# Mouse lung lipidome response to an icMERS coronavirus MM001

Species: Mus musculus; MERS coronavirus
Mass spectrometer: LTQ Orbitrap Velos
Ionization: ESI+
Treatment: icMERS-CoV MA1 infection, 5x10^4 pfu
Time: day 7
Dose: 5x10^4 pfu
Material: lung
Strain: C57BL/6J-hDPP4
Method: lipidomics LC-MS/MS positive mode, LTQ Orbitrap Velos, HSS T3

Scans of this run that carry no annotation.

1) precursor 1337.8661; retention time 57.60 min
256.781: 27.7,
275.062: 29.1,
770.512: 26.4,
971.698: 31.5,
1122.380: 26.4,
1128.063: 27.8,
1150.915: 24.8,
1170.556: 30.2,
1257.183: 44.3,
1260.953: 26.6,
1286.521: 31.4,
1287.345: 100.0,
1296.913: 51.7,
1299.017: 57.1

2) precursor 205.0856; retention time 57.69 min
149.078: 100.0,
163.160: 6.0,
164.017: 22.1,
187.178: 12.0

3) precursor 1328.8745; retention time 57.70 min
543.517: 12.2,
683.721: 21.4,
725.696: 17.0,
908.803: 13.9,
963.853: 10.9,
994.866: 22.8,
1002.782: 13.8,
1044.587: 11.5,
1227.222: 11.4,
1268.823: 30.4,
1310.503: 34.3,
1311.286: 100.0,
1311.899: 24.2,
1320.213: 20.7

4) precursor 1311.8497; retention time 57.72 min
431.266: 19.5,
894.242: 21.5,
948.429: 22.8,
1019.836: 19.7,
1028.950: 23.1,
1102.696: 21.7,
1123.707: 34.4,
1200.908: 19.3,
1224.302: 23.9,
1251.019: 23.4,
1252.028: 24.0,
1254.001: 29.7,
1293.461: 29.3,
1294.161: 100.0

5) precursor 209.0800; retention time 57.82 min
149.033: 91.9,
149.998: 4.8,
163.208: 3.3,
167.018: 63.2,
167.961: 11.1,
191.053: 100.0,
192.200: 6.5

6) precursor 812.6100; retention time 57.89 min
184.086: 100.0,
184.973: 7.4,
208.045: 3.1,
605.652: 4.1,
627.649: 17.0,
725.700: 3.9,
794.947: 3.1

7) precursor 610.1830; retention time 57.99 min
149.045: 16.0,
167.055: 3.7,
221.084: 27.6,
239.095: 13.9,
266.999: 4.6,
281.051: 13.2,
285.010: 26.3,
299.062: 20.4,
344.976: 4.6,
355.070: 100.0,
400.984: 11.4,
415.037: 9.9,
418.995: 6.2

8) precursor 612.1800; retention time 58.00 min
149.045: 23.2,
221.084: 32.6,
223.080: 13.1,
239.095: 15.9,
281.051: 12.7,
285.010: 26.4,
287.006: 21.4,
299.062: 20.0,
301.059: 15.0,
355.070: 66.0,
356.071: 41.0,
357.068: 100.0,
402.982: 14.0,
417.034: 13.3

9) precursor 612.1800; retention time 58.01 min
221.089: 4.6,
281.088: 4.8,
283.119: 4.6,
355.183: 54.7,
356.173: 38.7,
357.158: 100.0,
373.176: 6.2,
579.191: 10.0,
595.146: 6.3

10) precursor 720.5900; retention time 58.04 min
184.083: 100.0,
185.063: 5.4,
579.655: 6.1,
702.863: 4.4,
703.729: 3.3

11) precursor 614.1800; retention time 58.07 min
149.045: 24.8,
151.041: 11.1,
221.084: 21.9,
222.085: 11.2,
223.080: 26.0,
241.091: 13.4,
283.048: 15.0,
287.006: 30.2,
301.058: 21.2,
355.070: 21.1,
356.071: 26.7,
357.068: 100.0,
358.068: 53.0,
359.065: 67.4

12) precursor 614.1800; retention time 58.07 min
223.123: 3.5,
281.109: 4.0,
283.102: 3.2,
355.187: 18.6,
356.166: 27.7,
357.166: 100.0,
358.169: 50.8,
359.156: 73.8,
373.206: 5.6,
375.181: 3.6,
581.256: 10.7,
597.210: 10.6

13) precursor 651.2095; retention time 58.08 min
403.468: 11.0,
519.711: 9.9,
539.689: 14.8,
564.694: 10.1,
591.052: 29.9,
591.701: 42.3,
593.547: 42.1,
595.483: 29.0,
605.948: 16.1,
615.759: 14.7,
632.945: 51.8,
633.715: 100.0,
634.616: 29.4,
640.195: 13.3

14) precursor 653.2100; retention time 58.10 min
357.853: 34.2,
430.470: 19.2,
527.602: 29.4,
568.456: 16.0,
593.524: 19.2,
594.637: 25.8,
599.545: 18.5,
607.589: 22.0,
617.385: 31.7,
627.943: 23.8,
634.580: 45.1,
635.727: 100.0,
636.705: 56.8,
644.125: 18.9

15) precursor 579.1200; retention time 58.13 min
221.070: 42.4,
223.121: 35.7,
281.073: 22.3,
283.152: 18.8,
301.190: 57.4,
355.127: 22.6,
357.123: 52.3,
417.179: 27.3,
491.180: 28.3,
519.565: 29.6,
549.446: 20.6,
560.742: 32.1,
561.613: 100.0,
562.506: 25.7

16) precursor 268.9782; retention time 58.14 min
123.083: 10.9,
155.159: 27.6,
170.170: 4.6,
171.186: 3.9,
181.133: 5.1,
185.193: 4.7,
193.187: 6.5,
194.225: 7.8,
211.189: 4.4,
227.260: 6.8,
233.256: 28.1,
234.166: 3.7,
251.265: 100.0,
252.168: 13.7

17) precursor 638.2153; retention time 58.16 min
283.330: 100.0,
309.346: 21.0,
519.233: 8.4,
537.664: 12.0,
577.365: 12.2,
578.543: 15.0,
580.508: 11.9,
582.424: 16.3,
602.629: 10.9,
619.678: 41.4,
620.609: 72.1,
621.631: 33.7,
629.284: 27.6,
630.189: 16.1

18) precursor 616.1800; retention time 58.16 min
149.045: 19.8,
151.041: 18.8,
221.084: 13.1,
223.080: 23.3,
283.048: 13.7,
287.006: 24.6,
289.004: 19.4,
301.058: 15.0,
303.056: 15.2,
357.068: 53.9,
358.068: 53.5,
359.065: 100.0,
360.065: 34.5,
361.063: 30.6

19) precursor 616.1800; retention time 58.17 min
283.151: 5.2,
284.085: 3.3,
285.116: 4.7,
355.189: 4.9,
356.139: 9.1,
357.159: 49.6,
358.155: 50.4,
359.150: 100.0,
360.170: 36.5,
361.153: 36.9,
373.260: 3.4,
375.213: 6.3,
583.144: 12.2,
599.017: 13.5

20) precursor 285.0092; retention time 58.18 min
154.188: 16.2,
211.261: 6.5,
227.264: 3.1,
266.303: 4.7,
267.261: 36.8,
269.009: 100.0

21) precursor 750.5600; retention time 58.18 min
109.102: 4.8,
120.966: 30.9,
145.998: 9.4,
164.008: 68.8,
184.073: 38.9,
185.076: 6.9,
279.267: 9.9,
386.240: 6.2,
412.256: 9.1,
441.239: 6.4,
467.252: 7.9,
587.540: 23.3,
609.520: 27.1,
707.496: 100.0

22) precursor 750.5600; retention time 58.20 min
184.063: 6.6,
364.367: 14.8,
386.343: 4.6,
387.311: 6.1,
390.325: 23.5,
412.328: 4.0,
609.616: 12.1,
625.689: 5.4,
626.658: 13.3,
627.734: 7.0,
663.536: 44.8,
707.606: 100.0,
732.659: 17.7,
733.766: 5.2

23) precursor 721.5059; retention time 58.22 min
184.088: 100.0,
185.126: 25.2,
451.666: 3.6,
579.838: 4.2,
580.726: 7.3,
581.697: 19.6,
598.736: 55.3,
623.580: 3.1,
637.600: 3.4,
662.462: 5.9,
663.606: 26.0,
703.777: 7.9,
704.831: 15.5,
705.760: 20.9

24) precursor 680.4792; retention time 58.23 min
298.373: 3.2,
475.443: 3.6,
511.552: 3.7,
557.634: 4.4,
617.583: 6.3,
620.777: 5.6,
622.715: 7.0,
624.487: 11.2,
662.629: 37.6,
663.569: 100.0,
664.492: 3.0

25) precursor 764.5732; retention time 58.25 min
184.147: 19.6,
378.371: 9.3,
579.700: 100.0,
584.783: 32.7,
602.849: 19.4,
623.731: 74.5,
652.817: 8.1,
663.630: 58.7,
679.341: 10.2,
701.711: 8.7,
705.536: 13.3,
706.763: 13.7,
746.667: 75.8,
747.653: 21.0

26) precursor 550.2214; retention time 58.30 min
221.111: 35.5,
295.139: 20.1,
369.174: 34.5,
443.136: 23.8,
517.234: 4.4,
531.696: 4.6,
533.167: 100.0

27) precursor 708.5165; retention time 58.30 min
439.204: 3.1,
495.266: 54.5,
496.269: 4.2,
551.328: 100.0,
552.332: 8.5,
607.391: 74.0,
608.395: 7.5,
663.453: 20.9

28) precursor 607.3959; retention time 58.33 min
439.203: 27.4,
440.207: 4.4,
495.266: 100.0,
496.269: 19.1,
551.328: 28.8,
552.332: 6.5

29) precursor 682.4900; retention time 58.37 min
283.265: 10.8,
311.350: 14.3,
411.343: 10.9,
536.684: 15.5,
537.649: 40.5,
558.484: 14.6,
559.617: 18.8,
624.641: 19.8,
626.533: 15.2,
639.711: 11.8,
647.555: 24.3,
664.585: 67.1,
665.534: 100.0,
673.689: 13.2

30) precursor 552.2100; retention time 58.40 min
149.045: 24.9,
221.084: 44.4,
222.085: 11.3,
223.080: 22.8,
225.042: 22.2,
227.039: 12.2,
239.094: 21.7,
241.091: 12.1,
299.061: 8.7,
301.059: 8.6,
439.203: 12.0,
440.206: 40.9,
495.267: 15.1,
496.268: 100.0

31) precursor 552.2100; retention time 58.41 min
221.141: 14.7,
222.145: 5.9,
223.132: 10.3,
295.186: 5.8,
297.169: 7.9,
369.249: 7.2,
370.281: 5.7,
371.194: 19.3,
445.221: 14.5,
495.362: 24.3,
496.410: 85.4,
519.222: 3.5,
533.888: 4.3,
535.206: 100.0

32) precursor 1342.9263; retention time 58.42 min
712.729: 47.9,
857.991: 52.2,
1017.743: 52.1,
1074.161: 50.2,
1086.825: 58.1,
1129.823: 56.5,
1153.999: 50.9,
1216.250: 65.7,
1242.723: 48.3,
1259.056: 60.3,
1284.050: 90.4,
1298.360: 47.0,
1310.200: 52.9,
1326.680: 100.0

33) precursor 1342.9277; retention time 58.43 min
691.070: 35.5,
813.861: 28.8,
1129.130: 58.4,
1209.888: 28.2,
1225.266: 29.1,
1258.307: 29.4,
1282.162: 81.2,
1283.206: 61.8,
1307.048: 40.6,
1312.966: 38.5,
1314.111: 28.3,
1322.419: 33.5,
1325.062: 100.0,
1335.143: 57.6

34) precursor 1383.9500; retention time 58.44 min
422.203: 20.0,
622.170: 20.4,
1101.752: 22.0,
1155.830: 19.2,
1181.037: 100.0,
1182.230: 40.6,
1227.826: 20.8,
1252.223: 25.8,
1262.484: 23.5,
1284.325: 25.8,
1324.017: 43.4,
1326.000: 37.5,
1365.675: 59.9,
1366.503: 49.3

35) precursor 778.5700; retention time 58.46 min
364.338: 4.0,
387.360: 40.8,
389.384: 5.7,
390.342: 16.7,
392.366: 100.0,
393.260: 3.8,
418.413: 8.2,
637.671: 10.7,
743.893: 3.8,
760.711: 22.9

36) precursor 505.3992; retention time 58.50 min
135.116: 23.9,
187.166: 28.9,
283.194: 40.9,
375.390: 27.2,
401.445: 34.3,
408.491: 34.3,
441.294: 50.6,
447.400: 40.9,
450.494: 29.1,
459.748: 72.0,
469.508: 46.7,
477.985: 23.7,
488.460: 100.0,
497.322: 65.6

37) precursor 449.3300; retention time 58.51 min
100.109: 10.4,
141.135: 63.2,
142.101: 33.3,
143.113: 8.3,
151.149: 8.1,
289.177: 23.6,
290.207: 76.6,
291.259: 100.0,
308.237: 26.8,
309.305: 39.3,
389.427: 30.9,
431.402: 85.1,
432.341: 18.0,
435.213: 9.5

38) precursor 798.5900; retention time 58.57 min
95.085: 4.2,
164.007: 3.1,
184.073: 100.0,
185.077: 20.8,
186.077: 6.1,
655.562: 3.2,
656.565: 4.1,
657.574: 41.9,
755.494: 5.0

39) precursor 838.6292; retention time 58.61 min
184.065: 100.0,
653.724: 25.5,
761.642: 7.1,
779.812: 5.6,
791.765: 18.8,
820.732: 4.1

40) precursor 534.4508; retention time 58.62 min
436.184: 3.7,
447.506: 7.7,
449.472: 4.1,
471.357: 3.7,
474.546: 4.1,
475.421: 6.5,
476.480: 10.3,
491.453: 3.5,
498.581: 4.3,
499.500: 4.2,
504.928: 3.5,
506.602: 3.3,
516.566: 57.8,
517.484: 100.0

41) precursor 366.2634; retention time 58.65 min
204.228: 14.8,
279.335: 12.3,
306.268: 31.6,
307.214: 12.4,
308.205: 10.4,
309.198: 15.0,
321.345: 8.2,
323.337: 8.9,
325.383: 11.4,
330.365: 16.1,
348.345: 100.0,
349.349: 86.5,
350.275: 10.7,
357.739: 11.5

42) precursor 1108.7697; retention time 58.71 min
550.201: 22.3,
756.856: 40.2,
824.091: 23.5,
824.764: 30.5,
852.769: 19.0,
940.953: 26.9,
973.068: 27.2,
1010.834: 22.7,
1034.209: 29.4,
1048.976: 19.8,
1049.968: 31.2,
1064.863: 24.4,
1076.877: 24.6,
1091.008: 100.0

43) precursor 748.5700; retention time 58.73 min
184.076: 15.6,
185.057: 3.3,
364.303: 3.6,
605.734: 10.1,
606.753: 15.0,
607.680: 100.0,
608.292: 3.7,
624.714: 5.8

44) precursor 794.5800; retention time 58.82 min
184.057: 45.4,
526.429: 3.8,
611.689: 3.6,
653.674: 100.0,
734.729: 5.8,
735.704: 38.7,
736.509: 3.3,
751.652: 31.7,
752.474: 3.6,
776.871: 7.8,
777.863: 4.9

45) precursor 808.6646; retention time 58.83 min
146.982: 61.8,
184.073: 100.0,
603.532: 18.0,
624.567: 11.6,
625.576: 80.6,
749.456: 4.0,
749.575: 23.1

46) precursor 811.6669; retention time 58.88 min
184.035: 100.0,
185.028: 12.8,
627.624: 6.0,
794.770: 22.1

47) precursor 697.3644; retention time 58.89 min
305.324: 18.9,
311.371: 11.9,
323.313: 92.5,
340.040: 26.4,
425.410: 3.9,
549.548: 4.5,
550.616: 3.1,
573.569: 23.7,
577.574: 3.1,
599.610: 22.0,
637.538: 3.1,
639.648: 4.8,
678.831: 13.5,
680.192: 100.0

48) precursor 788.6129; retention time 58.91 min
184.035: 100.0,
184.922: 6.0,
603.642: 13.1,
745.627: 3.3,
769.862: 3.1,
770.853: 4.3

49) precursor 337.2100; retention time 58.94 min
137.979: 7.1,
179.197: 10.6,
193.140: 9.6,
237.273: 13.8,
249.186: 7.4,
263.216: 19.2,
277.293: 54.2,
279.238: 15.2,
281.255: 10.0,
291.268: 7.1,
295.196: 20.0,
301.254: 11.4,
319.258: 100.0,
320.216: 11.9

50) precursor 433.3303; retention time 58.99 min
98.984: 100.0,
149.023: 18.1,
208.953: 10.6,
210.949: 15.7

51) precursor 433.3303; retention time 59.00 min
99.107: 14.8,
127.129: 61.6,
141.124: 61.1,
149.085: 18.1,
275.141: 99.1,
289.165: 100.0,
293.253: 27.8,
307.247: 28.4,
321.006: 77.6,
321.960: 8.7,
323.006: 51.4,
397.487: 8.6,
415.408: 67.3,
416.354: 40.6

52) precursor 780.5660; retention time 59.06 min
388.290: 19.3,
389.363: 9.1,
390.363: 60.4,
391.458: 20.3,
392.325: 44.4,
393.410: 43.7,
394.350: 18.1,
481.494: 9.8,
639.689: 100.0,
720.796: 8.7,
721.644: 41.7,
745.779: 9.2,
762.763: 30.5,
763.748: 15.1

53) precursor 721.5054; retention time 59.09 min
184.071: 100.0,
185.032: 8.6,
580.682: 3.8,
661.673: 4.5,
702.671: 3.5,
703.605: 6.8,
704.611: 5.1

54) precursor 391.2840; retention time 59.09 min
113.139: 40.9,
149.056: 94.3,
167.091: 18.7,
260.197: 3.0,
261.141: 18.6,
279.192: 100.0

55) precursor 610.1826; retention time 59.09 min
149.045: 17.2,
167.055: 4.4,
221.084: 27.2,
239.095: 12.7,
266.999: 3.8,
281.051: 15.0,
283.263: 6.5,
285.009: 27.1,
299.062: 18.7,
344.976: 4.6,
355.070: 100.0,
400.984: 11.7,
415.036: 9.9,
418.995: 7.3

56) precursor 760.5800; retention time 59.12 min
184.024: 100.0,
184.967: 4.5,
505.126: 5.1,
605.745: 3.3,
742.857: 7.3

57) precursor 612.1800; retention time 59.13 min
149.045: 27.1,
221.084: 31.2,
223.080: 14.3,
239.094: 16.8,
281.051: 14.4,
283.262: 13.8,
285.010: 30.4,
287.006: 20.8,
299.061: 20.4,
301.059: 16.2,
355.070: 55.9,
356.070: 31.5,
357.067: 100.0,
402.981: 14.8

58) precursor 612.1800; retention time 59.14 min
221.154: 3.2,
281.214: 4.8,
283.230: 6.8,
284.281: 3.2,
355.112: 56.9,
356.135: 35.7,
357.129: 100.0,
373.172: 5.8,
579.152: 10.1,
594.743: 5.7,
595.490: 6.3

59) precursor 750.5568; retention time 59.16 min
361.288: 20.7,
364.345: 47.1,
387.308: 34.2,
390.342: 100.0,
607.618: 14.8,
609.702: 28.3,
625.875: 21.5,
626.793: 58.3,
652.739: 25.6,
663.569: 47.6,
687.906: 23.5,
707.695: 51.3,
732.614: 78.2,
733.650: 23.9

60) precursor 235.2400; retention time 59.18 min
118.123: 100.0,
132.138: 4.6
